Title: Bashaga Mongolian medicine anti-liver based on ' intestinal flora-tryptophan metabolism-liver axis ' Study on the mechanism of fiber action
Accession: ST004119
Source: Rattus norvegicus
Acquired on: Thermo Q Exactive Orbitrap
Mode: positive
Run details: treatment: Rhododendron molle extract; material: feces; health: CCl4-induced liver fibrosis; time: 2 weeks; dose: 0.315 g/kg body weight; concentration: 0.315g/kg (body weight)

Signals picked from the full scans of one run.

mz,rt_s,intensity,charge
111.0669,698,2.6e5,-
345.2039,698,2.4e5,-
533.3843,701,2.1e6,2
535.8622,701,1.3e6,-
557.8753,701,1.1e6,-
780.5458,703,2.3e6,1
511.3719,703,1.5e6,1
513.8494,703,1.4e6,-
513.3377,703,6.2e5,-
200.2187,703,2.0e5,-
736.5200,705,2.2e6,1
960.6818,705,2.2e6,1
697.4488,705,1.5e6,-
491.8360,705,1.5e6,-
489.3577,705,4.6e5,-
573.3169,705,3.0e5,-
584.4212,705,2.5e5,-
921.6119,707,1.5e6,-
425.3777,707,1.3e6,-
384.3468,707,1.2e6,1
422.3601,707,7.8e5,-
460.4145,707,4.5e5,-
467.3499,707,4.1e5,-
382.2433,707,3.2e5,-
661.4641,707,2.9e5,-
670.3638,707,2.6e5,-
573.4124,707,2.5e5,-
296.1495,707,2.3e5,-
340.2845,709,2.4e6,1
877.5849,709,2.3e6,-
391.3354,709,2.3e6,1
613.4436,709,2.2e6,-
413.3411,709,2.2e6,1
479.3495,709,2.1e6,1
177.1638,709,1.9e6,-
453.3337,709,1.7e6,1
259.2056,709,1.7e6,-
587.4093,709,1.3e6,1
189.1638,709,1.3e6,-
327.2679,709,1.2e6,-
175.1482,709,1.2e6,-
215.1793,709,1.2e6,-
452.3621,709,1.2e6,-
419.3517,709,1.1e6,-
611.4640,709,1.1e6,1
468.3847,709,1.0e6,-
201.1637,709,8.5e5,-
629.4737,709,7.7e5,-
205.1588,709,6.8e5,-
443.3885,709,6.2e5,-
159.1168,709,5.8e5,-
217.1589,709,5.3e5,-
187.1483,709,5.3e5,-
119.0858,709,5.3e5,-
597.4484,709,5.3e5,-
227.1795,709,5.2e5,-
679.5472,709,4.9e5,-
339.2682,709,4.6e5,-
440.3259,709,4.5e5,-
149.1325,709,4.4e5,-
607.4914,709,4.3e5,-
135.1169,709,3.7e5,-
689.4946,709,3.6e5,-
161.1325,709,3.2e5,-
609.4490,709,2.4e5,-
469.3287,711,1.1e6,-
591.4594,711,1.0e6,1
429.3367,711,8.4e5,-
110.5221,711,7.3e5,-
592.5267,711,7.1e5,-
371.2402,711,6.1e5,-
723.5381,711,5.3e5,-
584.3580,711,5.0e5,-
197.0811,711,4.9e5,-
624.4616,711,4.5e5,-
721.5749,711,3.1e5,-
589.4249,713,2.2e6,1
789.5323,713,1.6e6,-
439.3572,713,9.9e5,1
647.4848,713,5.3e5,-
627.4600,713,4.7e5,1
395.3308,713,3.9e5,-
283.2630,713,3.8e5,-
570.5450,713,3.7e5,-
427.3186,713,3.4e5,-
442.3011,713,3.1e5,-
389.2143,713,2.1e5,-
745.5060,716,2.0e6,-
701.4799,716,1.5e6,-
444.3554,716,9.4e5,-
631.4898,716,7.8e5,-
643.4902,716,6.0e5,-
457.3306,716,5.1e5,-
445.2767,716,4.4e5,-
623.5221,716,4.3e5,-
603.4973,716,3.9e5,-
468.3533,716,3.7e5,-
675.4217,716,3.5e5,-
471.2992,716,3.2e5,-
595.4329,716,3.0e5,-
